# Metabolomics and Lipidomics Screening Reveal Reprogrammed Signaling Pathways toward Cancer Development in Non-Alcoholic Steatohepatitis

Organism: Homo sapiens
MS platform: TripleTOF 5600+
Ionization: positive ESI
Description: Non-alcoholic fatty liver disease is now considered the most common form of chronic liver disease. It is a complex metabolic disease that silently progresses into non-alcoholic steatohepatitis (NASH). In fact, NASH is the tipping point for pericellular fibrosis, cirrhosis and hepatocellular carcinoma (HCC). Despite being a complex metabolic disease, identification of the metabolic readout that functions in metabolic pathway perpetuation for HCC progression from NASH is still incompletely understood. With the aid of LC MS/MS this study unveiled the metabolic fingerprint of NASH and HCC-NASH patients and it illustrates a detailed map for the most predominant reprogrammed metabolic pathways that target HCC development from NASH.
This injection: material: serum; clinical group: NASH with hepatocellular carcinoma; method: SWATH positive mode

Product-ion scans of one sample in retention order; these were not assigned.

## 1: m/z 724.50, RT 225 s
112.894 | 45; 242.018 | 100; 257.992 | 65; 338.919 | 51; 537.826 | 45; 541.952 | 89; 551.498 | 50; 692.108 | 45; 697.849 | 56; 704.550 | 56; 704.640 | 45; 710.425 | 56; 710.620 | 79; 721.213 | 68

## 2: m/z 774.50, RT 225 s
220.041 | 20; 226.049 | 16; 242.025 | 18; 257.994 | 19; 281.057 | 18; 493.396 | 21; 551.509 | 20; 579.532 | 21; 605.841 | 14; 754.643 | 16; 755.419 | 16; 758.224 | 100; 759.229 | 42; 760.235 | 32

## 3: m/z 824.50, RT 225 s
112.896 | 49; 242.016 | 55; 355.065 | 90; 537.508 | 61; 551.526 | 52; 577.526 | 100; 758.387 | 48; 791.836 | 49; 795.672 | 49; 806.059 | 99; 808.727 | 50; 810.819 | 50; 814.416 | 50; 815.583 | 99

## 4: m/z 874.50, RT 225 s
257.994 | 28; 551.505 | 55; 552.490 | 28; 577.516 | 94; 579.526 | 68; 580.533 | 28; 603.538 | 70; 736.872 | 32; 817.708 | 27; 851.802 | 52; 852.361 | 27; 852.791 | 100; 866.828 | 83; 872.783 | 28

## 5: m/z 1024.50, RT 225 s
112.894 | 34; 242.020 | 45; 938.822 | 31; 1006.856 | 32; 1007.717 | 100; 1007.883 | 24; 1009.415 | 36; 1011.450 | 32; 1013.589 | 32; 1014.655 | 24; 1015.974 | 32; 1017.514 | 32; 1020.764 | 24; 1021.856 | 24

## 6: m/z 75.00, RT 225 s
53.003 | 24; 55.055 | 9; 56.049 | 15; 57.056 | 9; 59.049 | 100; 60.045 | 38; 61.036 | 21; 65.038 | 11; 67.055 | 8; 69.045 | 18; 69.068 | 5; 70.066 | 7; 71.070 | 5; 73.067 | 8

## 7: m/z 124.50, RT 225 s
56.050 | 10; 58.065 | 23; 59.049 | 16; 65.038 | 12; 69.070 | 34; 70.066 | 14; 73.066 | 11; 77.038 | 11; 84.045 | 12; 86.097 | 100; 87.100 | 16; 91.054 | 30; 118.086 | 34; 119.043 | 21

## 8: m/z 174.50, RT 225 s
65.038 | 8; 77.037 | 17; 91.053 | 55; 92.056 | 7; 95.048 | 23; 107.048 | 10; 119.048 | 60; 120.050 | 7; 123.042 | 52; 136.074 | 100; 137.077 | 16; 147.042 | 25; 162.111 | 8; 165.053 | 48

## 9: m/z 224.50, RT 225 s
142.086 | 35; 149.024 | 52; 159.064 | 19; 169.038 | 20; 176.068 | 19; 203.054 | 40; 203.141 | 24; 204.064 | 54; 205.159 | 100; 214.092 | 20; 217.104 | 20; 217.193 | 22; 219.175 | 33; 220.184 | 39

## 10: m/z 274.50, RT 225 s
86.096 | 4; 121.030 | 4; 132.103 | 7; 137.045 | 8; 149.023 | 100; 150.027 | 9; 150.076 | 11; 154.085 | 3; 175.115 | 3; 176.066 | 4; 205.087 | 8; 226.044 | 10; 242.019 | 3; 258.110 | 3

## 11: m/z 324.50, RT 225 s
132.101 | 42; 136.073 | 48; 159.028 | 21; 164.919 | 21; 165.053 | 33; 176.067 | 74; 182.081 | 100; 192.038 | 35; 197.927 | 28; 203.053 | 39; 204.061 | 72; 226.042 | 80; 242.017 | 56; 257.995 | 25

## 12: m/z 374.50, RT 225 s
73.046 | 21; 149.021 | 37; 182.081 | 22; 204.060 | 21; 226.043 | 35; 250.966 | 19; 266.998 | 97; 267.999 | 21; 268.994 | 22; 281.049 | 24; 355.071 | 100; 356.071 | 37; 357.067 | 28; 371.098 | 59

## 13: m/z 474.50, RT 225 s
147.065 | 19; 221.085 | 31; 226.046 | 26; 295.102 | 23; 341.017 | 61; 342.021 | 18; 369.125 | 36; 429.091 | 68; 430.094 | 33; 431.087 | 24; 445.123 | 100; 446.119 | 53; 447.122 | 44; 462.139 | 20

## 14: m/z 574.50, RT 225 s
221.083 | 48; 226.046 | 75; 242.014 | 75; 257.997 | 65; 280.273 | 23; 285.286 | 27; 383.950 | 23; 453.044 | 34; 475.000 | 35; 551.491 | 100; 552.213 | 65; 552.510 | 27; 562.976 | 38; 567.505 | 33

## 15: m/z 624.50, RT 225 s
221.086 | 18; 242.015 | 14; 257.989 | 11; 266.999 | 16; 281.053 | 17; 355.067 | 57; 356.073 | 23; 357.069 | 16; 400.996 | 11; 610.180 | 100; 611.181 | 59; 612.185 | 40; 613.183 | 20; 613.523 | 16

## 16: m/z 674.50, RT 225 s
221.084 | 29; 226.043 | 37; 242.020 | 52; 257.992 | 42; 279.175 | 22; 341.020 | 22; 355.065 | 58; 356.071 | 30; 429.078 | 100; 430.094 | 35; 431.085 | 39; 443.896 | 28; 473.166 | 36; 655.602 | 22

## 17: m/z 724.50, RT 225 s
242.018 | 58; 257.994 | 35; 439.352 | 54; 467.368 | 31; 579.868 | 42; 632.163 | 36; 681.987 | 30; 705.792 | 46; 707.642 | 30; 707.709 | 38; 710.616 | 46; 711.601 | 31; 715.171 | 100; 715.976 | 31

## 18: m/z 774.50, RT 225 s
112.893 | 56; 242.022 | 65; 503.122 | 36; 504.122 | 32; 551.471 | 38; 755.690 | 42; 758.213 | 100; 759.193 | 48; 759.244 | 42; 760.225 | 61; 762.214 | 61; 765.685 | 50; 767.561 | 50; 768.728 | 42

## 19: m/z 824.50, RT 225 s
112.897 | 72; 114.893 | 54; 219.035 | 31; 242.021 | 60; 257.993 | 87; 577.527 | 100; 578.537 | 33; 645.864 | 35; 715.628 | 37; 768.841 | 57; 792.726 | 39; 801.618 | 39; 808.755 | 30; 818.566 | 40

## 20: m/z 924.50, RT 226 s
112.898 | 33; 242.015 | 69; 257.999 | 36; 429.086 | 41; 901.642 | 44; 906.272 | 100; 906.674 | 30; 907.271 | 37; 907.572 | 78; 908.254 | 30; 910.852 | 34; 914.652 | 30; 920.670 | 30; 922.001 | 75

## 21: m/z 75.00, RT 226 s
53.000 | 14; 53.038 | 6; 55.052 | 10; 56.047 | 13; 57.057 | 5; 58.063 | 9; 59.049 | 100; 60.043 | 51; 61.037 | 17; 65.036 | 7; 69.044 | 19; 69.069 | 10; 70.063 | 7; 72.078 | 6

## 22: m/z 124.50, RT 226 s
56.048 | 10; 58.064 | 30; 59.048 | 14; 59.070 | 9; 65.038 | 12; 69.069 | 30; 70.065 | 12; 73.064 | 9; 77.038 | 12; 84.044 | 13; 86.095 | 100; 91.053 | 22; 118.085 | 33; 119.036 | 18

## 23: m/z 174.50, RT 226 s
65.039 | 6; 77.038 | 16; 91.054 | 52; 95.049 | 22; 107.050 | 8; 118.069 | 8; 119.049 | 57; 123.044 | 60; 136.075 | 100; 137.076 | 16; 147.044 | 21; 162.110 | 11; 165.054 | 54; 169.034 | 8

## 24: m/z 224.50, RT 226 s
129.071 | 24; 142.086 | 19; 145.101 | 18; 149.023 | 37; 159.066 | 19; 165.056 | 20; 176.067 | 31; 203.053 | 39; 203.145 | 26; 204.065 | 47; 205.159 | 100; 214.092 | 18; 219.175 | 33; 220.184 | 34

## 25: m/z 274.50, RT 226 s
86.096 | 6; 121.030 | 7; 132.103 | 13; 137.047 | 11; 149.024 | 100; 150.026 | 13; 150.078 | 9; 154.084 | 4; 176.068 | 4; 205.086 | 15; 226.047 | 16; 227.049 | 5; 242.021 | 6; 258.112 | 8

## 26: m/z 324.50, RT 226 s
132.100 | 39; 136.075 | 43; 137.044 | 29; 165.052 | 72; 176.065 | 36; 182.080 | 89; 192.034 | 38; 197.927 | 29; 203.050 | 60; 204.061 | 61; 226.044 | 100; 242.020 | 46; 266.035 | 32; 284.013 | 31

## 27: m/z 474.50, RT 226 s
147.066 | 34; 221.084 | 39; 226.045 | 36; 242.020 | 26; 281.052 | 27; 341.020 | 100; 342.017 | 41; 343.014 | 25; 369.125 | 28; 429.087 | 81; 430.088 | 28; 445.122 | 80; 446.120 | 40; 447.124 | 27

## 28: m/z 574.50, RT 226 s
207.031 | 29; 221.084 | 42; 222.085 | 47; 226.049 | 30; 242.013 | 100; 257.994 | 30; 313.262 | 63; 369.135 | 33; 459.908 | 49; 534.195 | 33; 551.203 | 27; 560.986 | 61; 565.539 | 51; 566.486 | 34

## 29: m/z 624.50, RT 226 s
221.082 | 15; 226.044 | 8; 281.052 | 10; 355.068 | 47; 356.065 | 14; 357.068 | 10; 503.024 | 7; 603.542 | 12; 605.531 | 9; 610.182 | 100; 611.184 | 47; 612.183 | 39; 613.186 | 20; 614.170 | 17

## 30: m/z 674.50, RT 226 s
112.896 | 27; 226.048 | 41; 242.020 | 46; 295.112 | 40; 341.022 | 100; 342.022 | 39; 355.073 | 75; 429.093 | 83; 430.090 | 68; 431.889 | 37; 553.812 | 38; 653.142 | 45; 662.511 | 24; 670.646 | 54

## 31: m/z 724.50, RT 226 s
112.893 | 42; 220.041 | 38; 226.040 | 41; 242.018 | 98; 257.993 | 67; 417.893 | 31; 467.055 | 24; 535.442 | 25; 551.479 | 23; 707.536 | 29; 715.179 | 35; 716.165 | 23; 720.897 | 29; 721.211 | 100

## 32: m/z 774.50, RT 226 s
226.044 | 38; 242.018 | 44; 257.993 | 67; 281.053 | 80; 429.096 | 48; 487.057 | 43; 525.018 | 86; 753.556 | 60; 755.605 | 60; 758.204 | 97; 759.218 | 100; 760.233 | 40; 764.688 | 40; 769.684 | 40

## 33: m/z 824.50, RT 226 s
226.050 | 54; 242.018 | 100; 551.497 | 100; 699.192 | 56; 773.654 | 47; 774.722 | 47; 774.888 | 47; 803.803 | 48; 806.012 | 48; 810.696 | 84; 810.833 | 60; 813.607 | 48; 820.864 | 73; 822.739 | 61

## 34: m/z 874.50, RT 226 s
112.894 | 51; 242.020 | 100; 557.764 | 51; 579.498 | 39; 580.545 | 43; 582.990 | 51; 597.783 | 43; 603.530 | 78; 781.956 | 40; 852.831 | 78; 853.309 | 41; 854.811 | 41; 860.643 | 42; 864.672 | 42

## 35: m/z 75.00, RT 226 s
51.022 | 7; 53.001 | 17; 53.038 | 6; 55.052 | 6; 56.048 | 13; 57.056 | 9; 58.989 | 5; 59.049 | 100; 60.043 | 36; 61.034 | 17; 65.039 | 8; 69.043 | 16; 69.069 | 7; 70.065 | 6

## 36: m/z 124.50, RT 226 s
56.049 | 11; 58.065 | 25; 59.048 | 18; 65.038 | 13; 69.069 | 37; 70.064 | 12; 73.064 | 11; 77.038 | 9; 84.043 | 11; 86.095 | 100; 91.053 | 24; 118.086 | 38; 119.041 | 17; 121.032 | 8

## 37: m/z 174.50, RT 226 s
77.040 | 13; 91.055 | 50; 95.050 | 25; 107.051 | 10; 119.050 | 58; 120.054 | 8; 123.045 | 57; 124.047 | 8; 136.076 | 100; 137.078 | 17; 147.044 | 24; 162.113 | 11; 165.054 | 48; 169.035 | 7

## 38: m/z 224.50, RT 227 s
70.065 | 20; 129.070 | 26; 142.088 | 34; 149.023 | 51; 159.067 | 29; 165.055 | 18; 177.054 | 18; 202.120 | 19; 203.054 | 24; 204.063 | 49; 205.159 | 100; 217.193 | 19; 219.174 | 39; 220.180 | 33

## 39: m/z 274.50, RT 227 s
57.070 | 5; 69.071 | 3; 86.097 | 6; 121.026 | 7; 132.103 | 13; 136.077 | 4; 137.045 | 9; 149.023 | 100; 150.025 | 11; 150.077 | 12; 175.115 | 6; 176.067 | 3; 226.046 | 10; 259.205 | 5

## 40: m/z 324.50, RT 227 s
132.101 | 22; 136.075 | 25; 165.053 | 49; 176.065 | 47; 179.064 | 17; 182.079 | 80; 183.082 | 22; 192.038 | 18; 197.926 | 31; 203.051 | 31; 204.061 | 44; 207.035 | 19; 226.043 | 100; 242.014 | 33

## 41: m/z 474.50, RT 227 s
147.065 | 27; 207.032 | 24; 221.085 | 30; 226.044 | 25; 295.104 | 20; 341.019 | 100; 342.022 | 29; 343.018 | 23; 369.121 | 39; 429.089 | 84; 430.088 | 22; 445.117 | 96; 446.118 | 50; 447.122 | 39

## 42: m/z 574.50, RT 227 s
196.869 | 35; 222.084 | 38; 226.045 | 44; 242.019 | 81; 311.236 | 44; 315.275 | 44; 369.122 | 37; 453.038 | 59; 548.954 | 52; 551.212 | 66; 551.499 | 39; 564.492 | 100; 565.085 | 40; 565.513 | 70

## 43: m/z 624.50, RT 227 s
221.087 | 12; 242.022 | 11; 267.003 | 11; 281.046 | 9; 355.074 | 64; 356.073 | 25; 357.064 | 13; 401.003 | 8; 603.538 | 9; 607.590 | 11; 610.185 | 100; 611.188 | 87; 612.184 | 67; 613.188 | 34

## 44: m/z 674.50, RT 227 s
226.046 | 36; 242.021 | 51; 257.994 | 41; 341.022 | 71; 342.019 | 25; 343.016 | 34; 355.081 | 31; 381.270 | 43; 429.099 | 100; 430.092 | 55; 467.383 | 31; 539.801 | 25; 560.991 | 26; 672.539 | 28

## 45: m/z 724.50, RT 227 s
220.039 | 52; 242.016 | 81; 257.991 | 87; 525.864 | 100; 545.007 | 48; 546.987 | 96; 669.703 | 53; 703.744 | 87; 706.868 | 99; 710.646 | 66; 711.562 | 44; 715.217 | 61; 717.773 | 66; 721.203 | 67

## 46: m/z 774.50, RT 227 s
226.052 | 36; 227.127 | 36; 242.017 | 38; 257.990 | 37; 467.366 | 68; 479.367 | 37; 493.382 | 32; 577.517 | 44; 591.797 | 53; 758.220 | 100; 759.241 | 60; 760.241 | 53; 762.829 | 83; 763.574 | 30

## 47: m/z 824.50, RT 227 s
551.513 | 75; 575.500 | 49; 577.521 | 70; 663.796 | 37; 668.836 | 30; 735.730 | 32; 808.679 | 71; 809.636 | 91; 810.648 | 83; 811.646 | 33; 815.690 | 41; 819.633 | 67; 822.731 | 100; 822.784 | 67

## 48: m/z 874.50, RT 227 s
114.894 | 36; 257.993 | 22; 577.510 | 55; 579.530 | 100; 593.557 | 28; 601.518 | 22; 696.886 | 24; 788.978 | 26; 850.861 | 27; 851.785 | 37; 852.776 | 60; 865.641 | 41; 866.503 | 27; 866.827 | 34

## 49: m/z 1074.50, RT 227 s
257.993 | 42; 930.127 | 42; 977.613 | 43; 1005.530 | 54; 1028.770 | 44; 1030.791 | 44; 1037.240 | 77; 1037.677 | 44; 1051.928 | 44; 1052.624 | 100; 1055.568 | 45; 1055.861 | 45; 1068.708 | 67; 1070.550 | 56

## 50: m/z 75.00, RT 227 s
53.002 | 19; 55.053 | 4; 56.050 | 7; 57.057 | 10; 59.050 | 100; 60.045 | 50; 61.029 | 15; 61.041 | 11; 63.023 | 4; 65.038 | 10; 67.054 | 7; 69.044 | 24; 69.069 | 10; 70.065 | 12

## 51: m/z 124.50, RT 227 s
56.049 | 10; 57.058 | 11; 58.066 | 28; 59.050 | 20; 65.039 | 16; 69.070 | 32; 70.067 | 12; 77.039 | 15; 84.045 | 8; 86.098 | 100; 87.099 | 11; 91.055 | 22; 118.088 | 33; 119.042 | 13

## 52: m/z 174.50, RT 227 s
77.039 | 10; 91.055 | 47; 95.050 | 23; 107.050 | 9; 119.049 | 51; 120.053 | 7; 123.045 | 60; 136.076 | 100; 137.079 | 11; 147.045 | 20; 149.024 | 7; 162.113 | 11; 165.055 | 46; 169.035 | 7

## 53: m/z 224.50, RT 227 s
129.066 | 25; 142.087 | 18; 149.022 | 38; 159.063 | 20; 165.052 | 22; 177.126 | 15; 203.048 | 25; 204.061 | 42; 205.158 | 100; 206.158 | 31; 207.171 | 15; 217.175 | 19; 219.172 | 36; 220.179 | 28

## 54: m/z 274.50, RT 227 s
57.068 | 3; 86.094 | 4; 121.027 | 4; 132.100 | 7; 137.044 | 5; 149.022 | 100; 150.026 | 13; 150.076 | 6; 201.043 | 3; 205.085 | 8; 226.044 | 12; 235.208 | 4; 242.019 | 3; 258.109 | 3

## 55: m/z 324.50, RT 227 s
119.051 | 33; 132.100 | 36; 136.073 | 52; 165.053 | 41; 176.065 | 43; 182.079 | 100; 183.088 | 32; 197.926 | 37; 203.053 | 34; 204.060 | 53; 226.045 | 92; 242.022 | 35; 281.052 | 24; 301.136 | 37

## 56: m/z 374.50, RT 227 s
73.047 | 29; 149.024 | 26; 165.056 | 14; 182.082 | 20; 204.064 | 24; 226.046 | 24; 242.023 | 19; 267.001 | 67; 268.002 | 16; 355.072 | 100; 356.074 | 41; 357.065 | 31; 371.102 | 51; 372.107 | 19

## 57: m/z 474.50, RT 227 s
147.062 | 21; 221.082 | 34; 226.043 | 22; 295.101 | 17; 341.015 | 67; 342.017 | 19; 369.118 | 22; 429.086 | 68; 430.085 | 34; 431.085 | 17; 445.117 | 100; 446.119 | 69; 447.118 | 36; 462.145 | 20

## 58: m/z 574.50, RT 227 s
221.077 | 31; 226.044 | 100; 242.017 | 97; 257.989 | 28; 284.307 | 30; 313.273 | 37; 369.118 | 34; 371.115 | 45; 399.974 | 47; 539.407 | 41; 547.460 | 34; 551.502 | 41; 567.482 | 35; 569.367 | 53

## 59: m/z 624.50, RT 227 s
221.085 | 27; 226.044 | 14; 242.021 | 15; 266.999 | 12; 281.056 | 11; 355.072 | 70; 356.069 | 18; 357.073 | 14; 400.990 | 8; 607.569 | 8; 610.183 | 100; 611.195 | 66; 612.179 | 53; 613.185 | 21

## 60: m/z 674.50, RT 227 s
221.087 | 52; 226.040 | 38; 242.018 | 29; 257.993 | 30; 341.020 | 49; 355.067 | 45; 356.086 | 30; 400.969 | 42; 423.301 | 33; 429.090 | 100; 431.081 | 33; 548.031 | 31; 548.994 | 50; 664.473 | 27

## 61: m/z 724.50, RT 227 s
220.036 | 37; 242.018 | 43; 257.995 | 38; 463.887 | 28; 467.381 | 100; 547.011 | 55; 691.759 | 48; 705.090 | 63; 709.657 | 49; 710.594 | 56; 713.726 | 35; 716.192 | 42; 719.654 | 28; 721.209 | 75

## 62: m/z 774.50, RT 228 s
220.039 | 18; 242.013 | 27; 257.992 | 21; 281.048 | 19; 479.381 | 23; 577.490 | 25; 725.679 | 26; 758.224 | 100; 759.243 | 57; 760.176 | 24; 760.239 | 33; 764.154 | 41; 764.911 | 16; 766.653 | 18

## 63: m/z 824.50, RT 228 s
112.895 | 60; 114.893 | 32; 242.022 | 83; 257.992 | 49; 355.073 | 26; 577.531 | 27; 656.481 | 28; 803.611 | 39; 806.740 | 47; 810.761 | 32; 812.700 | 100; 816.820 | 32; 820.707 | 40; 822.757 | 68

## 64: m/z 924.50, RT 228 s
112.894 | 25; 257.989 | 28; 865.714 | 21; 869.099 | 21; 901.054 | 22; 904.465 | 22; 905.832 | 35; 906.257 | 27; 906.801 | 100; 907.269 | 32; 912.766 | 76; 913.818 | 32; 922.006 | 49; 922.691 | 22

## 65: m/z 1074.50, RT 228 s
112.894 | 39; 220.039 | 29; 242.021 | 39; 257.998 | 50; 696.502 | 30; 882.825 | 46; 989.682 | 36; 1008.219 | 24; 1008.793 | 49; 1032.842 | 25; 1051.772 | 25; 1052.601 | 100; 1064.146 | 25; 1067.651 | 50

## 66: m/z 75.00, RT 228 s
53.002 | 16; 53.038 | 4; 55.053 | 5; 56.051 | 10; 57.031 | 3; 57.056 | 8; 59.049 | 100; 60.044 | 51; 61.033 | 23; 65.037 | 5; 69.043 | 17; 69.069 | 9; 70.065 | 8; 73.062 | 2

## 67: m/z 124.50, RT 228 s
55.054 | 11; 56.050 | 8; 57.057 | 11; 58.065 | 30; 59.049 | 14; 65.039 | 21; 69.070 | 36; 70.066 | 13; 77.039 | 20; 84.045 | 9; 86.097 | 100; 91.054 | 30; 118.087 | 32; 119.041 | 14

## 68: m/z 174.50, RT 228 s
77.037 | 15; 91.053 | 52; 92.056 | 8; 95.048 | 23; 107.047 | 9; 119.048 | 55; 123.042 | 66; 136.075 | 100; 137.077 | 16; 147.043 | 22; 162.111 | 13; 165.053 | 49; 166.056 | 8; 169.034 | 8

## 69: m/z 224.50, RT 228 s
70.064 | 26; 129.068 | 20; 142.084 | 34; 145.099 | 24; 149.022 | 49; 159.064 | 19; 165.054 | 23; 203.053 | 21; 203.146 | 19; 204.061 | 46; 205.158 | 100; 206.163 | 22; 219.176 | 28; 220.178 | 31

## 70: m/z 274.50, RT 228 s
57.069 | 3; 86.097 | 4; 121.029 | 6; 132.101 | 10; 137.045 | 8; 149.024 | 100; 150.026 | 16; 150.078 | 9; 154.083 | 3; 205.087 | 11; 226.047 | 12; 242.017 | 5; 258.109 | 3; 270.281 | 4

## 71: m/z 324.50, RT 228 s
132.104 | 42; 136.076 | 50; 159.031 | 20; 165.056 | 39; 176.067 | 42; 182.081 | 100; 192.040 | 23; 197.926 | 23; 199.171 | 24; 203.053 | 33; 204.063 | 56; 226.046 | 85; 242.025 | 41; 317.121 | 24

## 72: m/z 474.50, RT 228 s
147.065 | 27; 207.031 | 23; 221.084 | 30; 226.043 | 25; 242.017 | 27; 341.018 | 100; 342.019 | 38; 343.016 | 25; 369.121 | 22; 429.087 | 86; 430.092 | 30; 445.117 | 93; 446.118 | 32; 447.119 | 34

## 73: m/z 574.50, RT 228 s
221.085 | 71; 223.087 | 40; 226.046 | 66; 242.021 | 100; 257.994 | 78; 263.200 | 37; 313.282 | 45; 367.979 | 29; 383.947 | 50; 445.077 | 27; 449.917 | 27; 453.044 | 41; 473.865 | 33; 503.048 | 29

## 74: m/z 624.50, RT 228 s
221.086 | 27; 242.020 | 16; 267.006 | 21; 281.056 | 24; 355.074 | 93; 356.070 | 29; 357.074 | 15; 400.979 | 22; 579.541 | 13; 610.184 | 100; 611.186 | 86; 612.186 | 69; 613.189 | 23; 614.183 | 28

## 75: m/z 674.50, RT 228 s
112.895 | 38; 226.042 | 36; 242.020 | 78; 257.988 | 42; 341.022 | 100; 355.067 | 39; 389.875 | 58; 409.323 | 42; 425.340 | 51; 429.096 | 80; 430.089 | 57; 431.070 | 34; 602.211 | 41; 660.961 | 35

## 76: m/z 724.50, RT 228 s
112.892 | 32; 220.039 | 40; 226.049 | 58; 242.019 | 100; 257.996 | 83; 439.387 | 28; 467.387 | 80; 468.406 | 36; 614.934 | 41; 673.857 | 39; 711.867 | 54; 713.650 | 68; 716.109 | 27; 721.191 | 90

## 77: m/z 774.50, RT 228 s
204.062 | 31; 242.022 | 67; 257.991 | 31; 281.056 | 29; 551.515 | 35; 742.784 | 35; 751.674 | 29; 753.660 | 35; 758.215 | 92; 759.220 | 100; 760.202 | 59; 760.821 | 59; 761.209 | 41; 761.732 | 47

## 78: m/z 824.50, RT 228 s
355.062 | 41; 417.885 | 53; 525.431 | 40; 577.524 | 42; 579.521 | 58; 668.790 | 45; 700.455 | 46; 710.990 | 46; 730.408 | 47; 761.580 | 91; 803.667 | 49; 809.780 | 49; 816.755 | 50; 822.747 | 100

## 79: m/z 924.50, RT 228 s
112.895 | 27; 242.018 | 31; 257.991 | 39; 429.105 | 30; 640.750 | 21; 900.808 | 25; 906.256 | 100; 907.270 | 25; 908.292 | 56; 911.751 | 25; 912.834 | 25; 912.916 | 50; 913.754 | 25; 922.764 | 38

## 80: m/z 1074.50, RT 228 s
112.897 | 100; 114.896 | 23; 219.025 | 23; 220.041 | 29; 242.024 | 15; 257.999 | 13; 260.007 | 13; 664.935 | 30; 888.874 | 35; 901.859 | 47; 950.036 | 48; 950.829 | 48; 1035.658 | 50; 1053.050 | 38

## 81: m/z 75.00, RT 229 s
51.022 | 4; 53.001 | 15; 53.039 | 5; 55.053 | 7; 56.049 | 17; 57.057 | 10; 58.025 | 4; 59.049 | 100; 60.043 | 53; 61.038 | 30; 65.038 | 13; 69.043 | 26; 69.069 | 6; 70.062 | 8

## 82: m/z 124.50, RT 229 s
56.049 | 10; 57.057 | 9; 58.064 | 27; 59.048 | 19; 65.038 | 14; 69.069 | 36; 70.065 | 14; 73.063 | 8; 77.037 | 13; 84.044 | 11; 86.095 | 100; 91.053 | 22; 118.085 | 40; 119.042 | 14

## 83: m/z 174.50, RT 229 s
77.037 | 13; 91.052 | 44; 95.048 | 25; 103.044 | 9; 107.047 | 12; 119.048 | 60; 120.052 | 10; 123.044 | 64; 136.076 | 100; 137.080 | 14; 147.045 | 18; 162.113 | 10; 165.055 | 43; 166.058 | 9

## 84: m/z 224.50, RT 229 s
70.064 | 19; 129.068 | 24; 142.084 | 32; 149.024 | 52; 165.055 | 22; 176.067 | 21; 182.082 | 20; 202.121 | 24; 203.054 | 38; 204.063 | 63; 205.161 | 100; 206.164 | 23; 219.175 | 35; 220.182 | 40

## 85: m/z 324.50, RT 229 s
86.097 | 23; 123.045 | 23; 132.103 | 44; 136.075 | 57; 137.046 | 50; 165.054 | 44; 176.066 | 65; 182.079 | 100; 183.087 | 22; 197.928 | 24; 203.052 | 30; 204.063 | 41; 226.045 | 56; 242.020 | 24

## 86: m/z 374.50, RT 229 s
73.047 | 24; 149.022 | 23; 182.080 | 22; 204.060 | 16; 226.045 | 27; 267.000 | 75; 268.001 | 26; 268.992 | 21; 281.052 | 17; 355.068 | 100; 356.071 | 44; 357.064 | 22; 371.101 | 43; 372.102 | 21

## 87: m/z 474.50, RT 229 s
147.065 | 30; 207.031 | 24; 221.082 | 23; 226.044 | 40; 242.021 | 25; 341.019 | 82; 342.018 | 32; 343.013 | 23; 369.125 | 35; 429.088 | 77; 430.092 | 31; 445.120 | 100; 446.122 | 39; 447.119 | 25

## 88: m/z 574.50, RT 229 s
207.037 | 35; 226.044 | 59; 242.018 | 100; 399.916 | 35; 440.080 | 35; 551.211 | 52; 551.494 | 65; 552.490 | 39; 555.162 | 39; 556.461 | 30; 558.809 | 39; 563.854 | 31; 570.460 | 31; 572.504 | 53

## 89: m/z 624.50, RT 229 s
221.085 | 14; 242.021 | 5; 257.988 | 5; 267.000 | 6; 281.049 | 10; 355.070 | 36; 356.070 | 9; 499.011 | 5; 610.183 | 100; 611.188 | 78; 612.186 | 68; 613.184 | 26; 614.183 | 11; 615.161 | 7

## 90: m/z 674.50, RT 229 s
220.036 | 29; 242.021 | 57; 257.994 | 26; 341.014 | 55; 355.071 | 40; 356.064 | 27; 383.328 | 26; 429.084 | 100; 430.074 | 30; 431.079 | 40; 487.050 | 49; 560.997 | 27; 655.533 | 20; 656.546 | 37

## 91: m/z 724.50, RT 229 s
112.897 | 69; 220.038 | 72; 226.055 | 66; 242.019 | 56; 257.994 | 94; 439.381 | 74; 467.381 | 35; 503.015 | 36; 577.538 | 39; 711.698 | 43; 713.009 | 43; 715.188 | 100; 721.185 | 43; 722.248 | 78
